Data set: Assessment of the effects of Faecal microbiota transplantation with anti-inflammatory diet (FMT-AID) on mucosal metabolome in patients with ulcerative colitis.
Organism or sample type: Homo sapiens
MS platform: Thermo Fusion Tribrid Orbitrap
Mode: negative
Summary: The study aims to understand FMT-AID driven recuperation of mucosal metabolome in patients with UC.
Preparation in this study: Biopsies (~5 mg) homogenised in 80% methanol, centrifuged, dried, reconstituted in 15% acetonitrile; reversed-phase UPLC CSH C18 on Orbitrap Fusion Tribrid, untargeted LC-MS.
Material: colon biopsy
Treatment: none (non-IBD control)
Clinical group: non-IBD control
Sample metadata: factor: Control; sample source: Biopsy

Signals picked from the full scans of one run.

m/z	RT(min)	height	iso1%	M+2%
446.906	0.11	6.8e3	-	-
390.875	0.17	1.4e4	-	-
196.985	0.17	8.1e3	-	-
155.035	0.17	7.7e3	-	-
154.919	0.17	6.5e3	-	-
89.015	0.20	1.4e4	-	-
305.876	0.20	7.8e3	-	-
112.988	0.20	7.3e3	-	-
183.066	0.20	5.2e3	-	-
257.857	0.23	1.2e4	-	-
267.848	0.23	8.8e3	-	-
152.925	0.23	7.7e3	-	-
340.860	0.23	6.5e3	-	-
146.932	0.23	5.6e3	-	-
129.936	0.26	9.3e4	-	-
130.936	0.26	1.3e4	-	-
324.882	0.26	1.0e4	-	-
171.932	0.26	9.5e3	-	-
216.854	0.26	8.5e3	-	-
108.935	0.26	8.4e3	-	-
357.873	0.26	8.0e3	-	-
225.113	0.26	6.4e3	-	-
195.051	0.26	5.4e3	-	-
91.005	0.29	7.0e4	-	-
163.897	0.29	3.4e4	-	-
91.006	0.29	3.2e4	-	-
119.907	0.29	2.3e4	-	-
328.904	0.29	2.0e4	-	-
200.881	0.29	1.8e4	-	-
174.926	0.29	1.5e4	-	-
165.894	0.29	9.6e3	-	-
396.891	0.29	7.6e3	-	-
392.870	0.29	6.5e3	-	-
100.926	0.29	6.3e3	-	-
387.834	0.29	5.7e3	-	-
327.859	0.29	5.4e3	-	-
223.909	0.29	5.1e3	-	-
146.923	0.32	8.7e4	-	-
309.857	0.32	3.6e4	-	-
116.931	0.32	1.4e4	-	-
536.823	0.32	1.4e4	-	-
311.852	0.32	1.3e4	-	-
236.878	0.32	1.2e4	-	-
437.849	0.32	1.1e4	-	-
239.887	0.32	8.9e3	-	-
385.868	0.32	8.7e3	-	-
218.963	0.32	7.0e3	-	-
121.904	0.32	6.9e3	-	-
259.856	0.32	6.2e3	-	-
266.924	0.32	5.7e3	-	-
259.023	0.32	5.7e3	-	-
261.851	0.35	5.7e4	-	-
352.854	0.35	5.7e4	-	-
291.865	0.35	5.5e4	-	-
99.926	0.35	5.0e4	-	-
353.896	0.35	4.0e4	-	-
309.870	0.35	3.7e4	-	-
371.901	0.35	3.5e4	-	-
307.891	0.35	3.5e4	-	-
322.887	0.35	2.5e4	-	-
420.841	0.35	2.2e4	-	-
424.818	0.35	2.0e4	-	-
218.854	0.35	1.3e4	-	-
377.844	0.35	1.2e4	-	-
330.899	0.35	9.8e3	-	-
136.894	0.35	8.8e3	-	-
220.849	0.35	8.5e3	-	-
262.851	0.35	8.1e3	-	-
209.919	0.35	7.2e3	-	-
243.878	0.35	7.2e3	-	-
85.946	0.35	6.1e3	-	-
385.874	0.35	5.5e3	-	-
139.015	0.35	5.2e3	-	-
116.921	0.38	2.6e4	-	-
356.831	0.38	2.6e4	-	-
209.927	0.38	2.4e4	-	-
490.818	0.38	1.6e4	-	-
266.873	0.38	1.4e4	-	-
89.026	0.38	1.2e4	-	-
116.942	0.38	1.0e4	-	-
377.858	0.38	7.8e3	-	-
324.859	0.38	7.5e3	-	-
443.866	0.38	6.3e3	-	-
421.823	0.38	6.2e3	-	-
174.887	0.38	5.7e3	-	-
192.890	0.38	5.2e3	-	-
118.927	0.41	5.4e4	-	-
184.916	0.41	4.4e4	-	-
159.939	0.41	2.8e4	-	-
91.013	0.41	2.4e4	-	-
145.923	0.41	2.2e4	-	-
311.834	0.41	2.0e4	-	-
161.936	0.41	1.5e4	-	-
283.913	0.41	1.5e4	-	-
142.929	0.41	1.2e4	-	-
358.810	0.41	1.1e4	-	-
209.935	0.41	9.8e3	-	-
297.901	0.41	8.4e3	-	-
350.858	0.41	8.2e3	-	-
437.906	0.41	7.4e3	-	-
278.853	0.41	7.0e3	-	-
134.894	0.44	3.8e4	-	-
136.892	0.44	1.3e4	-	-
116.931	0.44	1.3e4	-	-
143.935	0.44	1.1e4	-	-
336.891	0.44	9.1e3	-	-
554.834	0.44	8.6e3	-	-
205.933	0.44	8.4e3	-	-
246.887	0.47	5.0e4	-	-
365.884	0.47	4.8e4	-	-
91.005	0.47	3.5e4	-	-
291.884	0.47	2.9e4	-	-
101.934	0.47	2.3e4	-	-
215.869	0.47	2.2e4	-	-
217.866	0.47	1.4e4	-	-
433.872	0.47	1.3e4	-	-
113.926	0.47	1.3e4	-	-
146.961	0.49	8.3e4	-	-
178.949	0.49	4.6e4	-	-
264.928	0.49	4.6e4	-	-
204.967	0.49	3.8e4	-	-
227.894	0.49	2.5e4	-	-
310.871	0.49	9.5e3	-	-
98.939	0.49	9.0e3	-	-
206.973	0.52	7.6e4	-	-
102.989	0.52	7.5e4	-	-
114.989	0.52	6.9e4	-	-
198.923	0.52	4.6e4	-	-
133.923	0.52	1.4e4	-	-
174.952	0.52	1.2e4	-	-
326.902	0.55	9.6e4	-	-
258.918	0.55	9.0e4	-	-
173.007	0.55	7.9e4	-	-
157.012	0.58	7.0e4	-	-
298.881	0.61	7.5e4	-	-
141.015	0.67	8.0e4	-	-
145.031	0.70	9.9e4	-	-
173.538	0.70	9.5e4	-	-
299.104	0.70	8.8e4	-	-
71.014	0.70	8.1e4	-	-
203.946	0.70	4.8e4	-	-
190.998	0.70	4.1e4	-	-
139.001	0.73	8.7e4	-	-
85.029	0.73	8.1e4	-	-
161.936	0.73	8.0e4	-	-
168.989	0.73	7.5e4	-	-
216.020	0.73	7.1e4	-	-
173.539	0.73	6.6e4	-	-
302.065	0.73	2.9e4	-	-
187.019	0.76	9.5e4	-	-
161.026	0.76	8.3e4	-	-
233.078	0.76	6.2e4	-	-
247.057	0.76	4.6e4	-	-
83.014	0.76	3.2e4	-	-
551.147	0.79	8.5e4	-	-
296.983	0.79	6.3e4	-	-
258.039	0.79	5.4e4	-	-
303.049	0.79	4.4e4	-	-
301.045	0.79	4.4e4	-	-
521.068	0.79	4.3e4	-	-
202.932	0.79	3.5e4	-	-
219.947	0.79	2.8e4	-	-
201.035	0.82	9.1e4	-	-
423.993	0.82	8.1e4	-	-
314.993	0.82	7.8e4	-	-
253.050	0.82	6.8e4	-	-
158.847	0.82	6.0e4	-	-
209.067	0.82	5.6e4	-	-
149.045	0.82	5.5e4	-	-
197.839	0.82	5.3e4	-	-
397.890	0.82	3.2e4	-	-
319.044	0.82	3.1e4	-	-
365.049	0.85	9.5e4	-	-
291.067	0.85	7.7e4	-	-
241.012	0.85	7.3e4	-	-
274.105	0.85	7.3e4	-	-
713.200	0.85	5.2e4	-	-
390.081	0.85	4.3e4	-	-
346.073	0.85	4.2e4	-	-
194.977	0.85	2.7e4	-	-
98.974	0.88	9.1e4	-	-
427.054	0.88	8.1e4	34	-
797.094	0.88	7.8e4	-	-
383.047	0.88	6.4e4	-	-
361.018	0.88	5.2e4	-	-
161.063	0.88	4.3e4	-	-
379.029	0.88	3.8e4	-	-
683.122	0.88	3.8e4	-	-
500.126	0.88	3.8e4	-	-
245.007	0.88	3.6e4	-	-
268.050	0.88	2.3e4	-	-
371.015	0.88	2.0e4	-	-
478.097	0.88	1.7e4	-	-
381.812	0.91	9.7e4	-	-
162.957	0.91	9.2e4	-	-
126.980	0.91	8.9e4	-	-
99.009	0.91	8.6e4	-	-
273.038	0.91	8.5e4	-	-
132.900	0.91	8.4e4	-	-
387.010	0.91	8.0e4	-	-
